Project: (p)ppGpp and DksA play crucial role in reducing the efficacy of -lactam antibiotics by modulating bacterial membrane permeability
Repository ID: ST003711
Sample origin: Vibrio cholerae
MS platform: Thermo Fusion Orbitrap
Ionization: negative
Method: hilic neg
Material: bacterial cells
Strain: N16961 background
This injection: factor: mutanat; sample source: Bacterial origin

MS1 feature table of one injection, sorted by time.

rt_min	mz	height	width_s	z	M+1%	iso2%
6.34	113.035	4.1e4	9	-	-	-
6.34	617.029	3.7e4	11	-	-	-
6.34	285.086	3.2e4	7	-	-	-
6.34	98.974	2.5e4	16	-	-	-
6.34	281.088	2.2e4	7	-	-	-
6.34	699.116	2.2e4	7	-	-	-
6.34	143.035	2.2e4	12	-	-	-
6.34	174.947	2.1e4	20	-	-	-
6.34	114.019	1.8e4	12	-	-	-
6.34	575.019	1.6e4	9	-	-	-
6.34	263.077	1.4e4	9	-	-	-
6.34	499.107	1.4e4	12	-	-	-
6.34	574.935	1.2e4	12	-	-	-
6.34	737.072	1.2e4	9	-	-	-
6.34	323.099	1.1e4	7	-	-	-
6.34	223.001	1.1e4	12	-	-	-
6.34	541.034	1.0e4	12	-	-	-
6.34	517.037	1.0e4	11	-	-	-
6.34	252.943	9.4e3	7	-	-	-
6.34	451.050	7.4e3	7	-	-	-
6.34	257.917	6.3e3	11	-	-	-
6.34	83.014	6.1e3	11	-	-	-
6.37	196.895	5.6e4	11	-	-	-
6.37	556.165	5.6e4	7	-	-	-
6.37	178.973	4.5e4	30	-	-	-
6.37	378.981	2.9e4	16	-	-	-
6.37	752.962	2.9e4	12	-	-	-
6.37	180.088	2.4e4	9	-	-	-
6.37	670.033	2.3e4	7	-	-	-
6.37	476.958	1.9e4	12	-	-	-
6.37	259.075	1.5e4	12	-	-	-
6.37	266.070	1.4e4	11	-	-	-
6.37	196.951	1.2e4	9	-	-	-
6.37	214.012	1.2e4	14	-	-	-
6.37	258.973	1.1e4	12	-	-	-
6.37	552.954	1.1e4	7	-	-	-
6.37	850.939	1.1e4	9	-	-	-
6.37	258.983	1.0e4	9	-	-	-
6.37	96.981	8.9e3	11	-	-	-
6.37	385.066	8.2e3	11	-	-	-
6.37	158.925	8.1e3	7	-	-	-
6.37	214.996	6.8e3	18	-	-	-
6.37	259.066	6.5e3	9	-	-	-
6.37	915.015	5.4e3	9	-	-	-
6.40	349.982	5.6e4	9	-	-	-
6.40	258.039	4.0e4	12	-	-	-
6.40	512.034	2.8e4	7	-	-	-
6.40	610.011	2.8e4	7	-	-	-
6.40	707.989	2.2e4	7	-	-	-
6.40	429.105	2.2e4	7	-	-	-
6.40	545.936	1.9e4	7	-	-	-
6.40	410.003	1.7e4	7	-	-	-
6.40	233.030	1.7e4	9	-	-	-
6.40	805.965	1.4e4	7	-	-	-
6.40	334.008	1.4e4	7	-	-	-
6.40	131.082	1.3e4	7	-	-	-
6.40	296.052	1.3e4	7	-	-	-
6.40	215.046	1.2e4	7	-	-	-
6.40	198.017	9.8e3	28	-	-	-
6.40	281.005	8.8e3	18	-	-	-
6.40	183.103	5.5e3	46	-	-	-
6.43	447.959	3.4e4	9	-	-	-
6.43	726.842	1.9e4	14	-	-	-
6.43	558.182	1.8e4	9	-	-	-
6.43	498.161	1.5e4	9	-	-	-
6.43	174.088	1.3e4	7	-	-	-
6.43	612.891	1.0e4	16	-	-	-
6.43	485.914	9.4e3	7	-	-	-
6.43	252.039	8.9e3	14	-	-	-
6.43	494.930	7.5e3	12	-	-	-
6.43	710.868	6.0e3	9	-	-	-
6.46	530.888	3.8e4	14	-	-	-
6.46	428.856	3.6e4	21	-	-	-
6.46	628.865	2.7e4	16	-	-	-
6.46	214.892	2.3e4	21	-	-	-
6.46	514.915	1.5e4	12	-	-	-
6.46	666.822	1.4e4	14	-	-	-
6.46	439.096	1.4e4	7	-	-	-
6.46	764.798	1.1e4	11	-	-	-
6.46	650.848	1.0e4	9	-	-	-
6.46	198.918	9.2e3	20	-	-	-
6.46	297.244	8.5e3	50	-	-	-
6.46	248.973	8.1e3	62	-	-	-
6.46	824.819	7.3e3	9	-	-	-
6.46	470.886	7.1e3	14	-	-	-
6.46	164.957	5.8e3	21	-	-	-
6.46	246.950	5.6e3	20	-	-	-
6.49	165.019	4.5e4	76	1	12	-
6.49	466.812	3.2e4	14	-	-	-
6.49	314.906	2.9e4	34	-	-	-
6.49	504.768	2.5e4	12	-	-	-
6.49	216.928	2.1e4	21	-	-	-
6.49	564.790	2.0e4	12	-	-	-
6.49	180.931	1.8e4	25	-	-	-
6.49	468.888	1.5e4	14	-	-	-
6.49	640.702	1.4e4	9	-	-	-
6.49	312.869	1.2e4	20	-	-	-
6.49	228.028	1.1e4	32	-	-	-
6.49	332.878	1.1e4	23	-	-	-
6.49	604.821	1.0e4	11	-	-	-
6.49	432.911	1.0e4	20	-	-	-
6.49	586.772	9.7e3	9	-	-	-
6.49	700.722	9.1e3	9	-	-	-
6.49	802.754	7.9e3	9	-	-	-
6.49	350.825	7.6e3	12	-	-	-
6.49	568.844	6.9e3	9	-	-	-
6.49	430.932	6.0e3	12	-	-	-
6.49	294.179	5.1e3	39	-	-	-
6.52	368.835	5.4e4	16	-	-	-
6.52	318.131	4.4e4	7	-	-	-
6.52	108.902	4.0e4	7	-	-	-
6.52	352.862	1.9e4	16	-	-	-
6.52	602.745	1.6e4	11	-	-	-
6.52	220.971	1.4e4	34	-	-	-
6.52	488.795	1.2e4	14	-	-	-
6.52	406.791	1.0e4	18	-	-	-
6.52	196.945	1.0e4	25	-	-	-
6.52	624.727	9.6e3	11	-	-	-
6.52	480.724	9.2e3	20	-	-	-
6.52	268.879	9.0e3	30	-	-	-
6.52	738.679	8.0e3	9	-	-	-
6.52	316.864	8.0e3	14	-	-	-
6.52	103.040	6.8e3	58	-	-	-
6.52	506.766	6.6e3	9	-	-	-
6.52	185.155	6.3e3	48	-	-	-
6.52	185.082	6.3e3	44	-	-	-
6.52	452.914	6.0e3	16	-	-	-
6.52	213.186	5.1e3	35	-	-	-
6.55	376.945	2.5e4	30	-	-	-
6.55	442.768	2.4e4	14	-	-	-
6.55	308.833	1.7e4	27	-	-	-
6.55	412.883	1.5e4	35	-	-	-
6.55	450.839	1.3e4	16	-	-	-
6.55	562.727	9.7e3	11	-	-	-
6.55	578.701	8.6e3	14	-	-	-
6.55	540.745	7.5e3	12	-	-	-
6.55	234.901	7.5e3	20	-	-	-
6.55	88.004	7.3e3	55	-	-	-
6.55	600.683	6.7e3	7	-	-	-
6.55	390.817	6.6e3	9	-	-	-
6.58	157.123	3.3e4	85	-	-	-
6.58	172.899	2.3e4	16	-	-	-
6.58	154.928	2.3e4	25	-	-	-
6.58	290.861	2.1e4	32	-	-	-
6.58	382.765	1.7e4	23	-	-	-
6.58	426.794	1.5e4	16	-	-	-
6.58	380.768	1.5e4	12	-	-	-
6.58	474.922	1.4e4	16	-	-	-
6.58	444.766	1.3e4	12	-	-	-
6.58	282.791	1.0e4	14	-	-	-
6.58	288.825	8.5e3	9	-	-	-
6.58	292.859	8.5e3	32	-	-	-
6.58	130.957	8.4e3	23	-	-	-
6.58	516.701	8.1e3	9	-	-	-
6.58	156.925	8.0e3	23	-	-	-
6.58	518.698	7.6e3	14	-	-	-
6.58	266.817	7.6e3	28	-	-	-
6.58	512.878	7.2e3	25	-	-	-
6.58	464.750	7.1e3	23	-	-	-
6.58	428.792	6.9e3	32	-	-	-
6.58	482.721	6.9e3	9	-	-	-
6.58	244.835	6.6e3	30	-	-	-
6.58	241.181	6.4e3	46	-	-	-
6.58	478.745	6.3e3	30	-	-	-
6.58	340.993	6.0e3	16	-	-	-
6.58	420.721	5.8e3	7	-	-	-
6.58	382.886	5.4e3	34	-	-	-
6.58	164.035	5.3e3	9	-	-	-
6.58	506.844	5.3e3	9	-	-	-
6.58	215.010	5.2e3	41	-	-	-
6.58	616.657	5.1e3	7	-	-	-
6.61	306.835	4.1e4	27	-	-	-
6.61	116.928	2.4e4	35	-	-	-
6.61	404.812	2.1e4	34	-	-	-
6.61	406.810	1.2e4	32	-	-	-
6.61	364.794	9.1e3	27	-	-	-
6.61	524.771	8.7e3	9	-	-	-
6.61	390.836	7.6e3	30	-	-	-
6.61	140.986	7.3e3	43	-	-	-
6.61	462.771	6.3e3	28	-	-	-
6.61	402.750	6.2e3	7	-	-	-
6.61	500.727	6.2e3	16	-	-	-
6.61	141.092	5.9e3	37	-	-	-
6.61	418.724	5.4e3	28	-	-	-
6.61	298.932	5.2e3	28	-	-	-
6.61	270.003	5.2e3	27	-	-	-
6.64	276.950	9.3e3	23	-	-	-
6.64	366.791	7.6e3	32	-	-	-
6.64	194.906	7.4e3	27	-	-	-
6.64	284.788	7.3e3	34	-	-	-
6.64	480.742	6.2e3	30	-	-	-
6.64	112.999	4.9e3	35	-	-	-
6.67	166.051	7.6e3	58	-	-	-
6.67	205.160	6.8e3	55	-	-	-
6.67	171.874	6.2e3	39	-	-	-
6.67	268.814	5.6e3	23	-	-	-
6.67	360.971	5.6e3	28	-	-	-
6.70	157.994	5.5e4	39	-	-	-
6.70	699.116	3.8e4	7	-	-	-
6.70	637.116	3.3e4	9	-	-	-
6.70	383.120	2.8e4	9	-	-	-
6.70	737.072	2.6e4	7	-	-	-
6.70	675.072	2.5e4	7	-	-	-
6.70	425.130	2.4e4	9	-	-	-
6.70	443.141	2.0e4	9	-	-	-
6.70	613.072	2.0e4	9	-	-	-
6.70	645.187	1.6e4	9	-	-	-
6.70	759.138	1.5e4	7	-	-	-
6.70	221.067	1.4e4	12	-	-	-
6.70	677.068	1.3e4	7	-	-	-
6.70	811.005	1.2e4	9	-	-	-
6.70	835.049	8.3e3	7	-	-	-
6.70	683.142	6.9e3	7	-	-	-
6.70	222.968	6.7e3	30	-	-	-
6.70	621.142	5.7e3	7	-	-	-
6.70	155.071	5.6e3	39	-	-	-
6.70	156.001	5.3e3	37	-	-	-
6.70	136.040	5.2e3	46	-	-	-
6.73	185.118	1.5e4	124	-	-	-
6.73	735.093	1.3e4	7	-	-	-
6.73	639.113	1.1e4	7	-	-	-
6.73	91.030	1.1e4	66	-	-	-
6.73	374.245	1.1e4	53	-	-	-
6.73	713.027	1.1e4	7	-	-	-
6.73	199.134	9.5e3	64	-	-	-
6.73	112.040	7.8e3	30	-	-	-
6.73	117.056	7.6e3	110	-	-	-
6.73	92.025	6.1e3	23	-	-	-
6.73	163.040	5.5e3	43	-	-	-
6.76	134.047	3.5e4	25	-	-	-
6.76	109.041	1.3e4	48	-	-	-
6.76	99.009	8.0e3	41	-	-	-
6.76	127.076	6.7e3	30	-	-	-
6.76	396.909	5.0e3	23	-	-	-
6.79	92.928	2.0e4	32	-	-	-
6.79	388.838	1.5e4	34	-	-	-
6.79	169.877	1.5e4	46	-	-	-
6.79	94.925	1.4e4	32	-	-	-
6.79	434.266	1.2e4	67	-	-	-
6.79	344.791	1.2e4	23	-	-	-
6.79	159.965	1.1e4	23	-	-	-
6.79	502.790	1.0e4	34	-	-	-
6.79	131.071	1.0e4	115	-	-	-
6.79	143.915	8.7e3	37	-	-	-
6.79	112.896	6.8e3	30	-	-	-
6.79	215.033	5.9e3	28	-	-	-
6.79	80.917	5.2e3	25	-	-	-
6.82	130.087	4.3e4	23	-	-	-
6.82	110.899	3.7e4	34	-	-	-
6.82	176.843	1.4e4	39	-	-	-
6.82	178.843	1.4e4	39	-	-	-
6.82	328.817	1.0e4	32	-	-	-
6.82	135.921	9.5e3	32	-	-	-
6.82	137.035	9.4e3	69	-	-	-
6.82	110.036	8.8e3	64	-	-	-
6.82	180.840	8.2e3	41	-	-	-
6.82	504.787	7.3e3	30	-	-	-
6.82	270.916	6.9e3	21	-	-	-
6.82	366.856	6.8e3	32	-	-	-
6.82	113.061	6.8e3	48	-	-	-
6.82	172.958	6.2e3	30	-	-	-
6.82	110.025	5.8e3	50	-	-	-
6.82	330.815	5.8e3	16	-	-	-
6.82	218.007	5.8e3	35	-	-	-
6.82	279.233	5.5e3	39	-	-	-
6.82	169.087	5.0e3	34	-	-	-
6.85	98.967	6.0e4	51	-	-	-
6.85	108.902	5.5e4	28	-	-	-
6.85	235.076	2.8e4	9	-	-	-
6.85	174.992	1.5e4	35	-	-	-
6.85	135.031	1.2e4	64	-	-	-
6.85	486.815	1.1e4	30	-	-	-
6.85	187.098	8.3e3	58	-	-	-
6.85	488.813	8.2e3	30	-	-	-
6.85	586.790	6.2e3	14	-	-	-
6.85	464.768	6.0e3	27	-	-	-
6.85	526.769	5.8e3	16	-	-	-
6.85	168.980	5.6e3	16	-	-	-
6.85	242.985	5.2e3	39	-	-	-
6.85	141.056	5.0e3	39	-	-	-
6.85	167.983	4.9e3	27	-	-	-
6.88	510.860	8.3e3	28	-	-	-
6.88	159.102	7.4e3	60	-	-	-
6.88	282.252	7.4e3	64	-	-	-
6.88	151.040	6.4e3	58	-	-	-
6.88	372.864	5.9e3	25	-	-	-
6.88	143.991	5.4e3	16	-	-	-
6.88	158.082	5.4e3	43	-	-	-
6.88	434.865	5.3e3	11	-	-	-
6.91	701.192	5.6e4	9	-	-	-
6.91	763.192	3.7e4	7	1	32	-
6.91	823.213	3.1e4	7	-	-	-
6.91	227.044	3.1e4	9	-	-	-
6.91	711.220	1.7e4	5	-	-	-
6.91	325.021	1.5e4	7	-	-	-
6.91	106.041	1.1e4	53	-	-	-
6.91	799.169	9.8e3	7	-	-	-
6.91	165.041	9.0e3	30	-	-	-
6.91	158.912	8.2e3	41	-	-	-
6.91	122.033	6.3e3	53	-	-	-
6.91	270.216	6.1e3	23	-	-	-
6.91	160.911	5.8e3	39	-	-	-
6.91	211.070	5.5e3	7	-	-	-
6.91	312.172	4.9e3	34	-	-	-
6.93	300.977	8.4e3	9	-	-	-
6.93	118.041	6.6e3	50	-	-	-
6.93	336.888	5.9e3	16	-	-	-
6.93	213.150	5.7e3	32	-	-	-
6.93	212.874	5.3e3	16	-	-	-
6.96	118.969	2.1e4	20	-	-	-
6.96	167.877	1.7e4	60	-	-	-
6.96	254.885	1.5e4	25	-	-	-
6.96	390.295	7.5e3	57	-	-	-
6.96	452.837	6.5e3	23	-	-	-
6.96	191.108	6.4e3	39	-	-	-
6.96	608.837	6.1e3	27	-	-	-
6.96	256.882	5.7e3	23	-	-	-
6.96	93.009	5.5e3	34	-	-	-
6.96	162.940	5.0e3	18	-	-	-
6.99	134.047	3.5e4	23	-	-	-
6.99	99.006	1.9e4	30	-	-	-
6.99	236.919	1.2e4	27	-	-	-
6.99	135.045	9.2e3	74	-	-	-
6.99	346.789	8.6e3	34	-	-	-
6.99	124.040	7.6e3	74	-	-	-
6.99	123.009	7.5e3	46	-	-	-
6.99	354.859	7.4e3	27	-	-	-
6.99	310.851	6.6e3	21	-	-	-
6.99	368.893	6.2e3	27	-	-	-
6.99	560.748	5.5e3	16	-	-	-
6.99	622.750	5.4e3	25	-	-	-
6.99	550.814	5.3e3	14	-	-	-
7.02	270.859	3.1e4	25	-	-	-
7.02	326.825	1.5e4	11	-	-	-
7.02	272.856	1.4e4	27	-	-	-
7.02	150.002	1.1e4	62	-	-	-
7.02	228.848	1.1e4	7	-	-	-
7.02	246.814	1.0e4	21	-	-	-
7.02	247.049	1.0e4	12	-	-	-
7.02	334.896	9.2e3	20	-	-	-
7.02	391.021	9.1e3	58	-	-	-
7.02	230.023	7.2e3	11	-	-	-
7.02	94.980	7.1e3	28	-	-	-
7.02	542.743	5.9e3	16	-	-	-
7.05	236.861	3.5e4	7	-	-	-
7.05	160.949	2.4e4	7	-	-	-
7.05	334.838	2.1e4	9	-	-	-
7.05	432.815	1.9e4	11	-	-	-
7.05	224.166	1.8e4	21	-	-	-
7.05	370.833	1.7e4	16	-	-	-
7.05	254.891	1.7e4	12	-	-	-
7.05	116.959	1.4e4	12	-	-	-
7.05	925.245	1.3e4	7	-	-	-
7.05	134.926	1.3e4	9	-	-	-
7.05	468.810	1.3e4	14	-	-	-
7.05	370.815	1.1e4	9	-	-	-
7.05	424.802	7.8e3	9	-	-	-
7.05	90.936	7.0e3	9	-	-	-
7.05	468.792	6.8e3	9	-	-	-
7.05	328.823	6.7e3	19	-	-	-
7.05	664.747	6.0e3	11	-	-	-
7.05	272.838	5.4e3	18	-	-	-
7.05	372.813	5.3e3	7	-	-	-
7.08	394.859	4.8e4	11	-	-	-
7.08	350.870	4.4e4	14	-	-	-
7.08	296.883	3.7e4	14	-	-	-
7.08	492.837	2.6e4	11	-	-	-
7.08	530.793	1.3e4	7	-	-	-
7.08	352.868	1.2e4	11	-	-	-
7.08	336.854	1.0e4	9	-	-	-
7.08	628.770	9.7e3	7	-	-	-
7.08	396.857	9.7e3	12	-	-	-
7.08	648.752	8.6e3	9	-	-	-
7.08	298.881	8.4e3	16	-	-	-
7.08	576.798	6.5e3	9	-	-	-
7.08	552.772	5.1e3	9	-	-	-
7.11	280.888	5.3e4	11	-	-	-
7.11	378.865	5.2e4	11	-	-	-
7.11	156.966	4.7e4	11	-	-	-
7.11	157.013	3.0e4	11	-	-	-
7.11	118.931	1.7e4	18	-	-	-
7.11	380.863	1.5e4	9	-	-	-
7.11	566.788	1.4e4	11	-	-	-
7.11	288.888	1.3e4	12	-	-	-
7.11	282.886	1.3e4	9	-	-	-
7.11	450.845	9.8e3	9	-	-	-
7.11	494.835	9.7e3	11	-	-	-
7.11	144.954	9.0e3	9	-	-	-
7.11	264.961	8.1e3	12	-	-	-
7.11	434.831	6.6e3	9	-	-	-
7.11	430.855	6.5e3	16	-	-	-
7.11	370.851	6.3e3	9	-	-	-
7.11	314.980	6.2e3	12	-	-	-
7.11	120.928	5.7e3	25	-	-	-
7.11	298.899	5.3e3	9	-	-	-
7.14	328.901	6.0e4	9	-	-	-
7.14	324.914	4.7e4	7	-	-	-
7.14	330.898	3.4e4	7	-	-	-
7.14	156.970	3.1e4	9	-	-	-
7.14	448.847	2.8e4	11	-	-	-
